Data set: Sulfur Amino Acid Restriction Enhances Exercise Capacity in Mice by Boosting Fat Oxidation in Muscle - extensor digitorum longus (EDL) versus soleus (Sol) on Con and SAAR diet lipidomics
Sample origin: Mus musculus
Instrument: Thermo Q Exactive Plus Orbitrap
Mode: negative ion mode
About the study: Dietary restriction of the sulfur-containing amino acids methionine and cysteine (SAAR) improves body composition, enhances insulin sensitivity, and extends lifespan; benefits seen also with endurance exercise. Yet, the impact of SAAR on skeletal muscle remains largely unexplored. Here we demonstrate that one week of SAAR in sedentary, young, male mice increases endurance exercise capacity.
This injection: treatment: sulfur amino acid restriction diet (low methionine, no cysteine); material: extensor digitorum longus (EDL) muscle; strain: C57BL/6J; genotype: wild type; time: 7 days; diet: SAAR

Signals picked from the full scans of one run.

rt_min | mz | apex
14.72 | 749.533 | 8.7e6
14.72 | 724.526 | 1.9e6
14.75 | 832.608 | 2.2e6
14.77 | 353.343 | 3.9e6
14.82 | 723.663 | 3.5e6
14.84 | 743.632 | 2.1e7
14.86 | 791.253 | 1.5e6
14.86 | 853.534 | 1.0e6
14.89 | 790.540 | 2.8e8
14.89 | 759.627 | 4.0e7
14.89 | 622.542 | 9.9e6
14.89 | 739.658 | 7.7e6
14.89 | 625.517 | 2.9e6
14.89 | 598.497 | 1.3e6
14.89 | 771.662 | 1.3e6
14.89 | 789.844 | 1.3e6
14.89 | 562.521 | 9.3e5
14.91 | 637.361 | 9.1e6
14.91 | 715.601 | 2.2e6
14.91 | 741.616 | 9.4e5
14.93 | 742.540 | 1.1e7
14.93 | 744.635 | 1.0e7
14.93 | 760.531 | 2.5e6
14.93 | 817.642 | 1.2e6
14.95 | 766.540 | 2.9e7
14.98 | 872.542 | 4.1e6
15.00 | 816.554 | 4.3e6
15.00 | 543.442 | 1.1e6
15.00 | 710.315 | 9.4e5
15.00 | 642.568 | 9.2e5
15.02 | 820.608 | 4.3e6
15.02 | 870.623 | 3.4e6
15.05 | 595.542 | 1.6e7
15.07 | 793.552 | 8.0e6
15.07 | 610.542 | 3.2e6
15.07 | 598.517 | 2.8e6
15.07 | 906.623 | 1.1e6
15.07 | 571.498 | 1.1e6
15.07 | 874.553 | 1.0e6
15.07 | 876.612 | 9.2e5
